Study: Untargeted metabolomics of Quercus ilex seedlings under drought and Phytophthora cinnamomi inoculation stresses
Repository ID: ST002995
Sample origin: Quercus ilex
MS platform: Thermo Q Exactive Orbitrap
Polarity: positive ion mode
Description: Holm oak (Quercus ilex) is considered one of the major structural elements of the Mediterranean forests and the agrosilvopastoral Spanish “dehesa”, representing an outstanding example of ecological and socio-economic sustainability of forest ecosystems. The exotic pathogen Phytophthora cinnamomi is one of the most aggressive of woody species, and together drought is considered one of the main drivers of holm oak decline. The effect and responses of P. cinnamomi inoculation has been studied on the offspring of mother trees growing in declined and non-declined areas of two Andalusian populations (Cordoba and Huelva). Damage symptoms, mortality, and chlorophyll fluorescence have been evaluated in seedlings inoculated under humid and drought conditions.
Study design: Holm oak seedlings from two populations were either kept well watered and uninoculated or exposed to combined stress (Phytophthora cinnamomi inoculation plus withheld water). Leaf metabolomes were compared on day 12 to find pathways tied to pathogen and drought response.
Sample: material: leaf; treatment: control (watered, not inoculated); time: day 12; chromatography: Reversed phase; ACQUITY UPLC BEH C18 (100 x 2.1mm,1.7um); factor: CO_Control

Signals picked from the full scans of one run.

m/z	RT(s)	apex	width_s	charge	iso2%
219.133	32	1.4e6	7	-	-
327.074	32	1.4e6	2	-	-
345.079	32	3.6e6	5	1	-
340.123	32	3.1e6	6	1	-
193.063	32	1.8e6	1	-	-
339.107	32	1.4e6	5	-	-
291.987	33	2.7e6	3	-	-
159.063	33	5.8e6	7	-	-
173.041	34	1.7e6	5	-	-
89.059	35	7.3e6	8	-	-
157.010	35	4.0e6	4	-	-
205.987	36	1.3e6	4	-	-
124.039	36	5.4e6	7	1	-
102.128	38	5.0e6	4	1	-
123.055	39	2.1e6	8	-	-
229.154	39	9.5e6	4	1	-
196.058	39	1.3e6	12	-	-
227.016	40	6.5e6	5	-	-
143.068	40	4.5e6	10	1	-
85.065	40	4.5e6	11	-	-
103.075	40	2.0e6	11	-	-
158.081	41	2.8e6	15	-	-
139.039	41	5.0e6	34	-	-
386.107	41	1.6e6	3	1	-
175.023	42	4.0e6	12	1	-
291.951	42	3.0e6	7	-	-
150.077	42	2.9e6	4	1	-
241.154	42	2.8e6	12	1	-
129.018	42	8.1e6	12	1	-
139.002	42	4.8e6	7	1	-
147.029	42	4.6e6	7	-	-
193.034	42	2.7e6	12	1	-
111.007	42	1.9e6	11	-	-
210.061	42	8.8e6	12	-	-
157.013	42	1.9e6	8	1	-
152.070	43	4.9e6	5	-	-
211.063	43	2.9e6	18	-	-
332.134	44	9.4e6	5	1	2
130.050	45	7.3e6	11	1	-
102.970	45	1.8e6	18	-	-
184.985	46	1.6e6	136	-	-
101.023	48	2.0e6	7	-	-
240.144	49	4.2e6	8	1	-
195.086	49	2.2e6	12	1	8
177.075	49	2.5e6	12	1	-
113.964	49	1.5e6	134	-	-
119.049	50	1.5e6	13	-	-
165.054	50	8.9e6	13	1	-
123.044	50	3.2e6	13	-	-
136.076	50	7.4e6	13	-	-
147.044	51	2.2e6	12	1	-
153.054	51	1.8e6	13	1	-
229.068	52	3.3e6	9	1	-
207.086	52	3.3e6	12	1	-
138.091	52	1.1e7	8	1	-
237.073	52	4.2e6	10	1	-
231.084	53	4.1e6	12	1	-
226.128	53	1.6e6	12	-	-
314.091	53	2.5e6	5	1	-
169.047	54	2.2e6	9	1	-
102.970	54	1.7e6	4	-	-
74.060	54	1.9e6	8	-	-
132.102	55	1.1e7	1	-	-
143.034	56	3.2e6	10	1	-
186.076	56	2.3e6	13	-	-
102.970	56	1.8e6	5	-	-
171.029	57	2.2e6	2	-	-
268.104	58	5.1e6	7	1	-
163.008	60	2.4e6	5	-	-
161.011	60	7.7e6	5	-	-
151.039	60	1.9e6	9	1	-
157.049	61	2.5e6	75	-	-
342.115	61	2.1e6	9	1	-
202.071	61	2.0e6	11	-	-
649.218	61	1.4e6	7	1	-
171.029	61	2.0e6	4	-	-
86.096	62	6.1e6	11	1	-
171.029	63	1.9e6	2	-	-
319.100	63	2.1e6	13	1	-
302.087	64	2.9e6	9	1	-
152.056	64	2.5e6	7	-	-
137.046	64	1.3e6	7	-	-
284.099	64	4.8e6	7	1	87
227.091	64	1.7e6	14	1	-
212.091	64	2.6e6	6	-	-
116.986	64	2.4e6	39	-	-
197.081	64	2.0e6	12	-	-
237.073	65	5.7e6	11	1	-
179.070	65	8.6e6	11	1	-
137.060	65	5.5e6	11	1	-
102.970	66	2.0e6	8	-	-
294.154	67	1.5e6	13	1	-
611.139	67	2.5e6	8	1	-
184.060	68	3.6e6	11	1	-
883.207	69	1.9e6	9	1	17
201.073	70	3.2e6	9	-	-
345.081	70	2.3e6	7	1	-
188.091	71	5.5e6	11	1	-
170.081	71	1.7e6	12	-	-
220.081	73	1.7e6	10	1	-
129.054	73	7.9e6	10	-	-
935.077	74	1.5e6	7	1	17
102.970	74	1.9e6	1	-	-
221.092	75	1.4e6	8	-	-
131.070	77	2.1e6	21	-	-
141.054	78	1.3e6	10	-	-
102.970	79	2.0e6	8	-	-
289.089	79	1.5e6	12	1	-
227.091	82	3.7e6	15	1	-
867.212	84	5.6e6	9	1	14
129.054	84	6.8e6	5	-	-
173.078	85	2.8e6	13	1	-
149.002	88	1.5e6	175	-	-
129.054	88	6.9e6	2	-	-
102.970	88	2.1e6	7	-	-
129.054	90	6.7e6	1	-	-
100.112	90	1.5e6	8	-	-
158.081	90	1.4e6	12	1	-
101.060	90	3.1e6	16	1	-
102.970	91	2.0e6	9	-	-
129.054	92	6.6e6	3	-	-
166.050	92	5.0e6	8	1	-
286.092	92	3.9e6	11	-	-
172.096	95	1.4e6	15	-	-
345.081	96	4.6e6	8	1	-
129.054	97	6.2e6	6	-	-
383.144	97	3.3e6	16	1	-
139.039	98	5.5e6	3	-	-
139.039	99	6.3e6	8	-	-
156.065	102	2.4e6	8	1	-
129.054	103	6.5e6	3	-	-
617.126	103	1.5e6	30	-	-
181.987	103	3.4e6	142	-	-
102.970	103	2.1e6	7	-	-
111.023	103	1.4e6	131	-	-
129.054	106	5.8e6	4	-	-
102.970	107	2.1e6	5	-	-
399.126	109	3.6e6	9	1	-
394.170	109	2.0e6	8	1	-
139.039	109	6.2e6	3	-	-
129.054	109	5.4e6	4	-	-
179.070	109	2.2e6	13	1	-
141.958	109	1.9e6	169	-	-
167.070	109	1.4e6	10	-	-
137.060	110	2.4e6	11	-	-
171.065	110	1.5e6	20	1	-
139.039	112	8.0e6	5	1	-
197.081	112	2.4e6	9	-	-
169.049	112	2.1e6	18	1	-
305.065	112	1.2e7	20	-	-
323.076	112	1.5e6	18	1	-
342.175	112	1.4e6	17	1	-
129.054	112	5.6e6	2	-	-
443.097	112	1.5e6	12	-	-
306.068	113	1.8e6	14	-	-
593.128	114	1.3e6	33	-	-
150.969	114	1.3e6	214	-	-
197.080	117	1.9e6	2	-	-
173.081	117	1.3e6	11	1	-
314.144	117	2.1e6	18	1	-
319.100	118	3.8e6	18	1	-
197.080	119	1.9e6	4	-	-
157.086	122	1.3e6	12	-	-
129.054	122	5.6e6	13	-	-
139.075	122	3.4e6	12	1	-
116.986	122	2.6e6	54	-	-
159.013	122	2.6e6	143	-	-
155.034	122	1.6e6	31	-	-
127.075	124	1.5e6	3	-	-
149.961	125	6.4e6	125	-	-
129.054	126	4.6e6	1	-	-
172.977	127	6.1e6	132	1	-
143.959	127	1.3e6	151	-	-
229.927	127	1.7e6	122	-	-
167.068	129	3.6e6	10	-	-
145.086	130	5.1e6	11	-	-
127.075	130	1.8e6	9	-	-
103.039	130	1.4e6	12	-	-
161.969	130	1.5e6	140	-	-
129.054	131	5.2e6	9	-	-
424.181	131	2.2e6	9	1	-
177.956	131	1.6e6	121	-	-
197.081	132	5.7e6	9	1	-
429.136	132	3.1e6	10	1	4
227.091	132	2.2e6	11	1	-
209.081	132	3.8e6	11	1	-
167.971	132	1.7e6	121	-	-
327.071	132	2.1e6	8	-	-
171.029	134	2.9e6	15	1	-
116.986	134	2.7e6	9	-	-
116.986	136	2.6e6	1	-	-
129.054	139	5.2e6	56	-	-
116.986	139	2.8e6	4	-	-
102.970	139	2.3e6	59	-	-
289.091	141	1.7e6	8	1	-
243.047	146	1.4e6	14	1	-
116.986	147	3.2e6	7	-	-
200.092	148	8.1e6	12	1	-
333.115	149	1.7e6	13	1	-
158.081	152	1.2e7	14	-	-
180.063	152	2.3e6	12	1	-
185.042	153	1.9e6	8	1	-
113.060	153	4.4e6	7	1	-
153.052	153	2.8e6	7	1	-
355.099	155	3.1e6	6	1	-
171.065	155	3.2e6	6	1	-
104.963	155	2.6e6	159	-	-
177.992	155	1.4e6	133	-	-
883.207	158	3.6e6	6	1	17
303.086	158	4.9e6	4	1	-
347.131	159	3.6e6	5	1	-
157.083	161	1.8e6	6	1	-
281.106	161	3.8e6	4	1	5
141.054	161	1.5e6	9	-	-
220.118	161	8.0e6	8	1	-
200.091	163	1.4e6	8	1	-
134.996	164	2.1e6	104	-	-
134.996	165	2.1e6	1	-	-
437.107	167	1.1e7	5	1	4
459.089	167	2.2e6	4	1	-
134.996	168	2.2e6	6	-	-
313.055	170	6.6e6	4	1	2
487.084	170	4.2e6	5	1	5
465.102	170	2.7e6	4	1	-
753.165	170	2.0e6	3	1	12
482.129	170	7.4e6	4	1	-
421.076	170	2.2e6	3	1	-
447.092	170	2.1e6	5	1	-
217.104	171	3.1e6	7	1	-
195.123	171	1.7e6	8	1	-
453.139	171	1.9e6	3	1	-
169.049	171	3.4e6	6	1	-
145.086	173	5.7e6	5	1	-
167.068	173	3.1e6	5	1	-
127.075	173	2.2e6	6	1	-
102.970	174	1.8e6	16	-	-
206.045	174	8.3e6	6	1	-
196.003	174	3.5e6	148	-	-
175.985	174	1.4e6	172	-	-
883.207	178	3.6e6	4	1	17
305.065	178	1.8e6	11	1	-
303.105	178	2.4e6	5	1	-
157.083	179	4.8e6	5	1	-
595.144	180	7.7e6	8	1	7
440.133	181	1.8e6	3	1	-
332.134	181	3.2e6	5	1	-
360.165	181	1.6e6	3	1	-
409.146	181	1.4e6	4	1	-
102.128	182	2.7e6	4	1	-
384.114	182	1.8e6	5	1	-
139.039	182	5.9e6	3	-	-
421.112	183	1.7e6	10	1	-
151.039	183	3.7e6	8	-	-
601.131	184	6.4e6	8	1	-
127.039	184	6.7e6	3	-	-
427.102	184	6.2e6	7	1	4
271.060	184	2.7e6	8	1	-
261.075	184	1.7e6	8	1	-
369.115	184	1.4e6	6	1	-
577.133	185	4.4e6	9	1	-
347.131	185	3.6e6	5	1	-
123.044	185	1.7e6	8	-	-
135.044	185	1.5e6	8	-	-
127.111	185	1.4e6	4	-	-
127.039	186	7.1e6	5	-	-
229.107	186	2.3e6	4	1	-
867.212	187	9.4e6	8	1	16
452.118	187	1.8e6	6	1	-
457.074	187	1.4e6	6	1	-
465.102	187	3.2e6	6	1	-
167.070	187	1.7e6	6	-	-
272.196	188	3.0e6	5	1	-
134.996	188	2.6e6	16	-	-
115.075	188	1.8e6	4	-	-
146.060	188	1.8e6	5	-	-
116.986	189	6.0e6	47	-	-
141.054	189	4.0e6	4	1	-
134.996	189	2.4e6	8	-	-
407.094	190	2.3e6	5	1	-
231.170	190	1.9e6	5	1	-
385.112	190	1.5e6	5	1	-
402.139	190	1.8e6	3	1	-
430.170	190	2.1e6	3	1	-
474.172	190	1.9e6	3	1	-
883.206	191	2.8e6	8	1	16
127.039	192	6.4e6	3	-	-
102.091	193	4.9e6	4	1	-
129.054	193	3.6e6	4	-	-
192.065	193	1.8e6	4	-	-
309.058	193	1.8e6	4	1	-
155.034	193	1.5e6	6	-	-
601.131	194	7.7e6	6	1	8
127.039	194	6.5e6	16	-	-
577.133	195	3.9e6	6	-	-
245.044	195	2.2e6	6	1	-
156.102	195	2.0e6	4	1	-
427.102	195	1.3e6	6	1	-
539.186	195	1.4e6	5	1	-
153.127	196	7.9e6	4	1	-
135.117	196	4.6e6	4	1	-
211.130	196	2.0e6	3	1	-
206.175	196	1.7e6	3	1	-
383.094	196	1.7e6	4	1	-
578.140	198	2.5e6	8	2	-
247.060	198	2.4e6	5	1	-
165.054	198	1.5e6	4	1	-
102.970	198	1.5e6	17	-	-
157.083	198	1.7e6	4	-	-
227.125	199	3.2e6	4	1	-
361.110	199	3.0e6	4	1	-
377.141	199	2.6e6	5	1	6
169.122	199	2.4e6	4	1	-
185.078	199	1.3e6	4	-	-
889.194	200	1.4e6	5	1	18
144.081	200	1.7e6	3	-	-
317.102	201	1.8e6	4	1	-
129.054	201	3.6e6	12	-	-
374.144	201	1.7e6	3	1	-
333.115	201	6.0e6	4	1	7
328.160	201	2.1e6	4	1	-
437.107	201	1.4e6	9	1	-
251.089	202	8.0e6	4	1	-
137.060	202	2.6e6	5	1	-
211.096	202	1.9e6	4	1	-
229.107	202	1.6e6	4	1	-
305.065	202	2.4e6	7	1	-
311.160	203	3.6e6	5	1	-
243.086	203	2.5e6	4	1	-
307.168	204	2.7e6	3	1	-
173.029	204	3.3e6	155	-	-
118.979	205	3.1e6	55	-	-
134.996	205	2.7e6	9	-	-
722.173	205	1.6e6	7	2	-
373.183	205	1.4e6	4	1	-
377.141	205	3.3e6	4	-	-
116.986	205	7.1e6	14	-	-
149.012	205	3.6e6	23	-	-
209.153	205	1.5e6	4	1	-
429.209	205	1.4e6	4	1	-
136.073	206	4.6e6	3	1	-
495.168	206	3.4e6	4	1	-
427.120	206	2.2e6	4	1	-
133.034	206	2.1e6	44	1	-
83.085	206	1.5e6	3	-	-
140.070	206	1.4e6	5	-	-
324.105	206	7.0e6	5	1	-
406.134	206	2.8e6	4	1	-
421.112	207	1.3e6	4	1	-
593.128	207	4.6e6	4	1	-
87.080	207	4.4e6	38	-	-
123.043	207	3.6e6	1	-	-
595.144	207	1.3e6	4	-	-
725.170	207	1.3e6	4	1	-
867.212	207	1.1e7	4	1	17
374.144	207	3.7e6	3	1	-
347.181	207	3.7e6	3	1	-
411.089	207	3.1e6	5	1	-
317.102	207	2.8e6	7	1	-
441.100	207	2.6e6	3	1	-
434.165	207	2.3e6	2	-	-
211.057	207	1.5e6	3	-	-
146.060	207	1.4e6	4	-	-
281.099	208	1.4e6	3	-	-
634.075	208	1.5e6	5	-	-
307.167	209	2.2e6	2	-	-
320.113	209	1.3e6	5	-	-
121.065	209	1.5e6	6	-	-
135.044	209	1.4e6	2	-	-
336.143	209	1.4e6	5	-	-
102.091	209	1.3e6	3	-	-
288.689	209	1.6e6	4	-	-
293.513	209	1.5e6	4	-	-
347.130	209	1.4e6	4	-	-
600.139	209	1.3e6	4	2	-
292.072	210	3.2e6	4	-	-
118.979	210	1.5e6	1	-	-
293.509	210	1.4e6	3	-	-
288.693	210	1.3e6	4	-	-
165.054	210	1.0e7	4	1	-
153.054	210	7.7e6	5	1	-
111.044	210	2.8e6	2	-	-
151.039	210	2.3e6	5	-	-
235.093	210	2.1e6	3	1	-
207.065	210	2.1e6	4	-	-
603.146	210	1.7e6	3	-	-
427.101	210	1.5e6	4	1	-
118.086	210	4.9e6	95	-	-
258.170	210	4.5e6	3	1	-
72.770	210	3.5e6	3	-	-
129.054	210	3.3e6	3	-	-
137.059	210	3.1e6	3	-	-
455.098	210	2.7e6	4	1	-
581.165	210	2.6e6	3	1	-
119.049	210	2.2e6	4	1	-
175.119	210	2.2e6	3	-	-
503.191	210	1.6e6	3	1	-
293.417	210	1.6e6	4	-	-
288.754	210	1.5e6	3	-	-
293.446	210	1.4e6	3	-	-
252.156	210	1.3e6	3	-	-
